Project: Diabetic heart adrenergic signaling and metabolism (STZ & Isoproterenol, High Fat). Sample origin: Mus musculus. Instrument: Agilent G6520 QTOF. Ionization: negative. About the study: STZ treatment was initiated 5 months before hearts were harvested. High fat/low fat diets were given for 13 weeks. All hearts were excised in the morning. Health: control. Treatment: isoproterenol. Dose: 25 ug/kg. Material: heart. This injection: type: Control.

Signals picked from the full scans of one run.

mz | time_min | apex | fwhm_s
272.152 | 3.08 | 9.1e2 | 13
556.291 | 3.08 | 8.7e2 | 17
397.207 | 3.10 | 2.7e3 | 8
812.497 | 3.10 | 2.3e3 | 45
318.966 | 3.10 | 1.8e3 | 7
60.988 | 3.10 | 1.4e3 | 28
435.190 | 3.10 | 1.2e3 | 10
788.482 | 3.10 | 9.5e2 | 8
485.255 | 3.10 | 9.4e2 | 11
289.124 | 3.12 | 2.5e3 | 37
813.485 | 3.12 | 1.5e3 | 12
309.259 | 3.12 | 9.3e2 | 32
330.962 | 3.12 | 9.0e2 | 17
163.050 | 3.13 | 3.2e3 | 46
168.055 | 3.13 | 2.7e3 | 40
263.102 | 3.13 | 2.5e3 | 44
426.949 | 3.13 | 1.2e3 | 9
637.180 | 3.13 | 9.2e2 | 43
492.310 | 3.13 | 8.0e2 | 5
349.188 | 3.15 | 3.9e3 | 9
258.060 | 3.16 | 1.5e3 | 53
824.500 | 3.16 | 1.4e3 | 22
1186.108 | 3.16 | 8.1e2 | 6
213.112 | 3.18 | 3.2e3 | 37
141.007 | 3.18 | 1.2e3 | 89
208.059 | 3.18 | 9.0e2 | 46
269.039 | 3.20 | 1.6e3 | 22
848.549 | 3.20 | 1.6e3 | 58
913.533 | 3.20 | 1.3e3 | 13
800.516 | 3.20 | 8.8e2 | 35
914.517 | 3.21 | 1.8e3 | 28
253.080 | 3.21 | 1.4e3 | 10
248.958 | 3.21 | 1.1e3 | 32
223.069 | 3.21 | 1.1e3 | 10
839.487 | 3.23 | 4.0e3 | 16
268.969 | 3.23 | 3.4e3 | 9
383.125 | 3.23 | 1.4e3 | 8
288.149 | 3.23 | 9.2e2 | 34
328.168 | 3.25 | 1.4e3 | 7
825.505 | 3.25 | 8.1e2 | 12
183.001 | 3.26 | 4.1e3 | 13
176.034 | 3.26 | 1.3e3 | 92
780.523 | 3.26 | 8.6e2 | 53
743.508 | 3.28 | 3.6e3 | 32
813.500 | 3.28 | 1.1e3 | 27
915.519 | 3.28 | 9.3e2 | 25
110.027 | 3.28 | 9.2e2 | 23
369.105 | 3.30 | 2.1e3 | 10
646.578 | 3.30 | 9.4e2 | 26
303.186 | 3.31 | 4.0e3 | 10
121.021 | 3.31 | 1.1e3 | 12
621.576 | 3.31 | 9.6e2 | 54
641.525 | 3.31 | 8.2e2 | 44
233.061 | 3.33 | 1.1e3 | 5
184.006 | 3.33 | 9.0e2 | 13
604.537 | 3.33 | 8.5e2 | 23
434.216 | 3.35 | 2.6e3 | 14
242.064 | 3.35 | 2.0e3 | 26
314.151 | 3.35 | 8.3e2 | 12
442.116 | 3.36 | 1.3e3 | 27
418.277 | 3.36 | 8.1e2 | 8
391.257 | 3.38 | 2.9e3 | 12
816.491 | 3.38 | 1.9e3 | 5
445.345 | 3.38 | 1.7e3 | 18
525.265 | 3.38 | 1.6e3 | 15
418.281 | 3.38 | 1.1e3 | 11
289.045 | 3.38 | 9.6e2 | 10
243.050 | 3.40 | 1.8e3 | 60
445.350 | 3.40 | 1.4e3 | 25
680.584 | 3.40 | 1.2e3 | 34
959.936 | 3.40 | 1.2e3 | 47
146.017 | 3.40 | 1.0e3 | 62
399.235 | 3.40 | 9.7e2 | 9
92.921 | 3.40 | 8.8e2 | 59
392.252 | 3.40 | 8.3e2 | 9
446.318 | 3.41 | 1.4e3 | 12
640.515 | 3.41 | 1.1e3 | 40
869.493 | 3.41 | 1.1e3 | 8
465.123 | 3.41 | 8.7e2 | 12
211.067 | 3.43 | 2.4e3 | 55
285.084 | 3.43 | 2.2e3 | 48
600.208 | 3.43 | 1.3e3 | 40
269.043 | 3.43 | 1.2e3 | 13
946.495 | 3.43 | 9.8e2 | 24
299.134 | 3.45 | 2.1e3 | 6
829.516 | 3.45 | 1.9e3 | 33
588.403 | 3.45 | 1.3e3 | 12
773.409 | 3.45 | 8.4e2 | 24
620.571 | 3.46 | 1.9e3 | 57
770.457 | 3.46 | 1.8e3 | 26
744.468 | 3.46 | 1.5e3 | 12
271.087 | 3.46 | 1.5e3 | 33
858.497 | 3.46 | 1.2e3 | 44
646.583 | 3.46 | 9.6e2 | 15
825.477 | 3.46 | 8.9e2 | 9
874.523 | 3.48 | 4.0e3 | 39
151.051 | 3.48 | 3.4e3 | 58
165.066 | 3.48 | 3.3e3 | 56
744.440 | 3.48 | 1.7e3 | 8
902.541 | 3.48 | 1.1e3 | 43
